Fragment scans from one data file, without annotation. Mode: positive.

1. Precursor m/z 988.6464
104.107 7, 184.072 3, 477.312 1, 494.323 14, 495.327 13, 496.329 1, 509.346 1, 516.306 2, 597.428 1, 598.426 2, 988.642 100

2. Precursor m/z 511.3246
104.107 24, 183.067 4, 184.072 10, 217.031 50, 317.277 4, 335.290 100, 336.297 5, 511.321 42

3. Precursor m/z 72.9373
43.019 4, 45.034 25, 55.934 97, 56.964 5, 72.937 100

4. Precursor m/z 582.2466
284.113 9, 295.104 4, 297.122 100, 299.136 8, 509.215 8, 523.230 10, 538.254 10, 555.252 4, 565.245 4, 582.246 91

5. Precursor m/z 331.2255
78.984 6, 79.054 6, 117.958 5, 169.102 5, 225.099 7, 226.104 8, 239.122 5, 240.123 12, 268.121 5, 271.140 7, 284.107 14, 299.137 100, 300.140 14, 331.224 66

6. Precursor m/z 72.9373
44.050 9, 45.034 15, 55.934 79, 72.937 100

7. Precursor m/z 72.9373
45.034 12, 55.935 61, 72.937 100

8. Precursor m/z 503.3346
237.146 10, 289.177 100, 290.181 7, 503.332 68

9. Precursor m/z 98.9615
41.038 4, 53.937 27, 62.962 50, 68.965 21, 70.942 100, 71.032 15, 80.974 46, 81.958 25

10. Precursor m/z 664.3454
45.034 4, 97.065 5, 104.107 4, 220.035 19, 268.058 8, 286.070 14, 304.078 30, 361.272 100, 362.276 8, 580.299 24, 628.326 10, 646.335 7, 664.348 13

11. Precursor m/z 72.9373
43.016 3, 45.034 4, 55.053 4, 55.935 67, 72.937 100

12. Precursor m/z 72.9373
44.999 21, 45.034 17, 55.935 95, 56.256 6, 58.040 17, 72.937 100

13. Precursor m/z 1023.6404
86.096 1, 104.107 8, 146.981 1, 445.232 2, 483.247 3, 504.304 16, 505.306 1, 542.321 18, 543.324 2, 985.620 1, 1023.637 100

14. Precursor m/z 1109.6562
86.096 2, 507.248 5, 566.321 28, 567.323 3, 1109.653 100

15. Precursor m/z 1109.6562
146.982 1, 507.247 5, 566.320 32, 567.326 2, 1109.653 100

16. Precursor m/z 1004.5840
361.272 34, 362.276 31, 502.293 100, 503.294 84, 504.297 5, 1004.582 4

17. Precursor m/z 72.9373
42.035 5, 44.013 5, 45.034 20, 55.935 47, 72.937 100

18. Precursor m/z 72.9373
44.051 7, 45.034 13, 55.935 100, 72.937 98

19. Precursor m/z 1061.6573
104.107 14, 483.246 4, 542.321 35, 543.323 4, 1061.654 100

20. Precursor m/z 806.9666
104.107 67, 184.073 13, 502.330 6, 520.339 100, 521.342 25, 677.357 11, 806.967 5

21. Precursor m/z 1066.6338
86.096 2, 104.107 41, 184.073 4, 502.329 2, 520.339 37, 521.342 8, 623.439 2, 1039.671 40, 1040.672 24, 1041.675 5, 1066.631 100

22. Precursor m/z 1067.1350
104.107 47, 184.071 7, 520.338 32, 521.342 10, 677.360 2, 1039.670 19, 1040.671 25, 1041.675 8, 1067.132 100

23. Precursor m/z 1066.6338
104.107 40, 184.071 6, 502.325 2, 520.338 42, 521.342 10, 534.354 2, 623.437 2, 677.357 2, 1039.669 42, 1040.674 23, 1041.677 5, 1066.632 100

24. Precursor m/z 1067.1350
104.107 46, 184.072 4, 520.338 33, 521.342 11, 1039.667 19, 1040.672 26, 1041.675 8, 1067.131 100

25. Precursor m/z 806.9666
104.107 92, 105.110 4, 184.072 13, 502.327 9, 520.339 100, 521.341 22, 677.356 11, 806.961 5

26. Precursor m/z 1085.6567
86.096 1, 104.106 16, 483.248 2, 507.241 2, 542.322 19, 543.325 1, 566.321 17, 567.328 2, 1061.659 1, 1085.653 100

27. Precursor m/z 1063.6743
104.107 6, 184.073 4, 502.328 1, 520.339 12, 521.342 1, 526.330 1, 542.320 1, 543.323 1, 544.339 12, 545.339 1, 623.439 1, 647.439 1, 1063.672 100

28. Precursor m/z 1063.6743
104.107 5, 184.073 3, 520.338 10, 521.342 1, 544.338 11, 545.340 1, 623.437 1, 647.436 1, 1063.671 100

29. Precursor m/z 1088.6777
104.107 5, 184.072 3, 544.339 11, 545.342 11, 647.437 1, 648.440 1, 1088.676 100

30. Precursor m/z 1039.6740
104.107 5, 184.072 5, 502.333 1, 520.339 27, 521.341 2, 566.324 1, 623.435 1, 822.978 2, 1039.669 100

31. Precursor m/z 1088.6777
104.107 5, 184.072 2, 526.329 1, 527.332 1, 544.339 11, 545.342 10, 546.343 1, 647.438 1, 648.440 1, 1088.675 100

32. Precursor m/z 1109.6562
104.107 14, 507.246 5, 566.320 33, 567.324 4, 1109.652 100

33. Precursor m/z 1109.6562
104.107 13, 507.246 5, 566.320 34, 567.322 3, 1109.653 100

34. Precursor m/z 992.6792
86.096 1, 184.073 13, 185.076 2, 496.338 10, 497.342 10, 992.676 100

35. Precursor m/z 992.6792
184.073 14, 185.075 1, 496.338 10, 497.342 10, 498.344 1, 992.676 100

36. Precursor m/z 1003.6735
86.095 1, 104.106 4, 184.072 12, 198.082 1, 313.271 1, 496.338 12, 497.343 1, 508.337 11, 509.342 1, 519.317 1, 599.434 1, 755.480 1, 991.654 1, 1003.668 100

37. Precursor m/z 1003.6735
86.098 1, 104.106 6, 184.072 10, 185.076 1, 496.338 11, 497.342 1, 508.337 12, 509.340 1, 518.319 1, 599.435 1, 755.489 1, 991.661 1, 992.659 1, 1003.669 100

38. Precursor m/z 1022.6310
184.072 22, 496.338 100, 497.341 82, 498.344 4, 1022.632 7

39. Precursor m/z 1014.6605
86.096 2, 146.981 2, 459.247 3, 460.251 2, 496.338 1, 518.321 22, 519.324 17, 520.330 1, 1014.656 100

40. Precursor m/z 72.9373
44.050 9, 45.015 7, 45.033 18, 45.053 8, 55.935 98, 72.937 100

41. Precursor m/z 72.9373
43.018 7, 44.997 8, 45.034 18, 55.935 85, 72.938 100

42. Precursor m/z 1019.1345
86.095 3, 104.108 46, 105.109 2, 184.072 9, 478.323 3, 496.337 27, 497.339 8, 991.666 22, 992.673 25, 993.677 7, 994.668 2, 1019.132 100

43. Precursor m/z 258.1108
58.066 5, 60.082 9, 62.060 4, 86.095 19, 104.107 100, 125.000 18, 184.072 9

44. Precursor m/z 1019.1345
86.096 4, 104.107 76, 105.110 6, 496.339 33, 497.344 12, 991.669 28, 992.674 24, 993.676 7, 1019.133 100

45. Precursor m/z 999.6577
86.097 2, 184.070 6, 210.079 2, 266.087 2, 496.336 33, 497.338 16, 940.592 5, 941.581 2, 999.655 100

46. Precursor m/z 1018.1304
104.107 53, 184.073 9, 496.338 74, 497.340 7, 991.672 100, 992.675 30, 993.670 6, 1018.131 43

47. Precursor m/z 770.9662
104.107 77, 184.072 14, 478.326 7, 496.338 100, 497.342 21, 653.356 9

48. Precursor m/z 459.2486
67.054 1, 71.086 2, 95.084 1, 114.985 1, 146.948 1, 146.980 16, 176.992 1, 287.229 1, 313.273 12, 361.272 1, 377.327 1, 415.216 1, 459.247 100

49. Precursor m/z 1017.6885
104.107 8, 184.073 18, 478.330 1, 496.337 13, 497.344 1, 510.357 1, 518.317 2, 519.327 1, 522.354 12, 523.362 1, 599.434 1, 625.456 2, 991.661 4, 1017.686 100

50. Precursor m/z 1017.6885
104.107 6, 184.073 10, 478.326 1, 496.340 13, 497.343 1, 504.347 1, 518.321 2, 519.318 2, 522.355 10, 523.360 1, 991.672 3, 1002.951 1, 1005.784 1, 1017.685 100

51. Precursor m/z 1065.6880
86.097 1, 104.107 9, 184.072 5, 478.330 2, 496.340 15, 518.320 3, 544.335 4, 570.351 14, 599.443 1, 673.310 1, 673.445 1, 826.632 1, 1013.652 1, 1065.685 100

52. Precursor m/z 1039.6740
86.097 1, 104.107 14, 146.977 1, 459.251 2, 460.252 1, 485.257 2, 518.320 19, 519.319 1, 544.335 14, 545.344 1, 1039.667 100

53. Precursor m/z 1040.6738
72.077 1, 86.097 2, 104.106 12, 105.111 3, 460.248 1, 485.260 2, 486.259 1, 518.318 14, 519.324 8, 520.327 2, 522.354 1, 544.337 10, 545.340 6, 1040.671 100

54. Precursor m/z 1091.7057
86.098 1, 104.107 4, 184.073 15, 518.322 3, 519.329 1, 522.357 12, 544.336 2, 570.352 11, 571.354 1, 625.454 1, 673.442 1, 1039.670 2, 1088.742 1, 1091.700 100

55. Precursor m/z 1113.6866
86.098 2, 104.106 7, 485.262 1, 518.318 3, 522.351 1, 533.262 1, 544.274 1, 544.337 17, 545.341 2, 592.336 17, 1044.688 1, 1067.586 4, 1110.904 1, 1113.682 100

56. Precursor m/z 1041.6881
104.107 7, 184.071 4, 496.339 12, 497.344 1, 528.350 1, 546.354 14, 547.356 1, 560.367 1, 568.335 2, 649.457 1, 978.659 1, 1041.686 100

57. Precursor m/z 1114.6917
104.107 12, 105.110 1, 509.262 3, 510.268 3, 568.335 18, 569.340 14, 1114.687 100

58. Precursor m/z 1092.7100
86.097 1, 104.107 5, 105.109 1, 184.072 3, 546.355 13, 547.357 11, 548.361 1, 568.335 3, 650.458 2, 1092.705 100

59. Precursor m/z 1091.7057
104.107 8, 184.074 5, 528.346 1, 546.354 23, 547.354 2, 568.337 1, 649.450 2, 1091.701 100

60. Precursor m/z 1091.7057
104.107 7, 184.071 5, 546.353 29, 547.354 2, 568.341 1, 1091.701 100

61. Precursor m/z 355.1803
109.981 17, 123.997 17, 127.991 17, 141.970 73, 142.007 16, 155.986 100, 170.001 100, 184.018 85, 198.033 53, 212.048 41, 226.064 42, 239.072 19, 240.080 33, 253.088 28

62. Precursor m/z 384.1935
81.068 9, 86.099 13, 93.056 8, 114.065 9, 135.115 9, 136.061 9, 149.134 10, 184.071 15, 228.077 9, 272.067 64, 285.139 8, 313.249 17, 331.264 27, 384.193 100

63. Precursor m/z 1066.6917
86.096 1, 104.107 11, 485.262 3, 486.265 2, 544.336 21, 545.340 16, 1066.688 100

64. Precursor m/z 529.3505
289.175 9, 307.187 58, 389.303 73, 529.349 100

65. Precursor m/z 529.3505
44.050 5, 245.151 3, 289.176 8, 307.187 70, 308.190 3, 389.305 64, 529.350 100

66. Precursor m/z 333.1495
168.995 6, 170.002 4, 201.034 4, 223.040 12, 225.057 4, 229.066 4, 237.056 10, 277.089 5, 278.093 8, 281.097 5, 283.113 6, 329.117 16, 331.135 42, 333.150 100

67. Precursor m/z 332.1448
133.981 78, 141.971 60, 147.997 39, 155.986 100, 170.002 34, 183.010 30, 223.041 30, 238.064 41, 278.094 30, 284.120 33, 301.087 32, 317.118 35, 326.093 33, 330.128 62

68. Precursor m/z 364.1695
133.981 79, 141.970 88, 155.985 100, 170.002 44, 184.017 37, 224.047 46, 228.058 31, 236.048 53, 237.057 62, 301.088 38, 303.101 48, 328.111 44, 330.126 67, 332.140 40

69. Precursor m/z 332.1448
133.981 47, 141.970 71, 147.996 28, 155.987 100, 162.011 35, 170.001 29, 182.002 28, 192.023 29, 211.042 26, 214.041 30, 237.057 37, 301.089 32, 303.105 31, 330.129 49

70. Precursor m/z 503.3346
161.132 6, 261.144 5, 279.156 11, 283.187 100, 460.252 5, 503.334 38

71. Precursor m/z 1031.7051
104.107 7, 184.073 4, 492.343 1, 504.334 1, 510.354 14, 522.354 13, 523.354 1, 544.338 1, 613.450 2, 625.453 1, 1031.701 100

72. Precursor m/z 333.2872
43.055 6, 81.033 5, 137.123 4, 148.998 7, 183.114 5, 189.034 5, 199.110 5, 223.041 11, 238.865 5, 239.067 4, 293.182 7, 329.118 9, 331.138 18, 333.287 100

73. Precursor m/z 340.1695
123.996 23, 127.990 19, 141.971 69, 155.987 93, 170.002 69, 184.017 26, 220.053 19, 237.057 26, 238.064 36, 251.072 100, 252.079 52, 265.088 37, 279.102 20, 306.127 28

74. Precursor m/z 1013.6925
86.096 1, 104.107 14, 105.109 1, 445.266 2, 473.263 2, 482.361 1, 504.341 16, 505.342 1, 532.336 20, 533.343 2, 585.464 1, 985.687 1, 1013.690 100

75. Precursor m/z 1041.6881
104.107 15, 473.264 4, 532.336 32, 533.339 4, 1041.684 100

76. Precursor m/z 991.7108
104.107 9, 482.358 25, 483.361 2, 510.354 8, 585.458 1, 991.706 100

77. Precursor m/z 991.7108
104.107 10, 184.072 1, 482.359 21, 483.361 1, 504.339 1, 510.355 9, 532.334 1, 585.456 1, 613.453 1, 991.705 100

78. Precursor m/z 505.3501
104.107 12, 245.150 31, 283.187 100, 284.191 6, 446.272 15, 505.349 52

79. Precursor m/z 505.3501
104.107 9, 245.150 27, 283.187 100, 284.190 6, 446.270 13, 505.348 57

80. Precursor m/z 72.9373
41.039 18, 45.034 9, 55.935 75, 72.937 100

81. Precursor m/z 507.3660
86.097 4, 104.107 14, 184.072 4, 311.216 3, 319.222 12, 337.231 2, 339.250 50, 366.309 2, 471.339 2, 472.344 3, 507.364 100

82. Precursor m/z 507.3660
86.095 3, 104.107 14, 105.110 5, 319.221 11, 339.249 79, 340.253 7, 507.363 100

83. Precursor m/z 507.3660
86.096 4, 104.107 84, 184.072 10, 339.249 18, 507.363 100

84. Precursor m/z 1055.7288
104.107 7, 105.110 2, 471.277 2, 487.279 2, 508.369 2, 524.373 4, 530.358 3, 531.356 6, 532.362 5, 546.352 22, 547.356 16, 548.358 3, 1005.279 2, 1055.723 100

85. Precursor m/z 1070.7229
86.096 1, 146.981 2, 487.278 2, 488.279 2, 546.352 17, 547.355 15, 548.357 1, 1070.719 100

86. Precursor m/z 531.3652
104.106 9, 105.109 4, 184.072 6, 247.164 2, 281.169 4, 289.176 27, 307.186 49, 308.192 3, 363.222 2, 471.283 2, 472.285 18, 473.283 3, 513.360 2, 531.363 100

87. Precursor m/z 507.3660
104.107 10, 191.103 3, 339.249 58, 340.254 6, 507.364 100

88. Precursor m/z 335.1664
165.037 3, 168.993 4, 183.010 3, 223.039 3, 225.055 5, 237.056 12, 238.062 3, 251.073 3, 283.115 3, 329.119 2, 331.135 11, 333.150 58, 335.166 100

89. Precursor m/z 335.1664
134.989 2, 168.994 3, 179.051 2, 223.041 3, 225.055 3, 237.057 12, 283.112 3, 285.127 3, 303.216 2, 331.136 12, 333.150 53, 335.166 100

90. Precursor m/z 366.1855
133.980 33, 141.971 75, 155.986 100, 170.002 57, 225.056 29, 237.057 39, 238.064 77, 251.073 31, 275.073 41, 277.088 86, 278.095 34, 291.103 51, 332.142 56, 334.158 84

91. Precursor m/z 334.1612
133.980 57, 141.972 63, 155.987 100, 170.001 47, 225.061 29, 236.046 32, 237.057 87, 238.065 31, 263.073 31, 275.072 67, 277.086 81, 278.096 29, 291.104 44, 332.149 48

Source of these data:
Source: Homo sapiens
MS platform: 6545 Q-TOF LC/MS
Study: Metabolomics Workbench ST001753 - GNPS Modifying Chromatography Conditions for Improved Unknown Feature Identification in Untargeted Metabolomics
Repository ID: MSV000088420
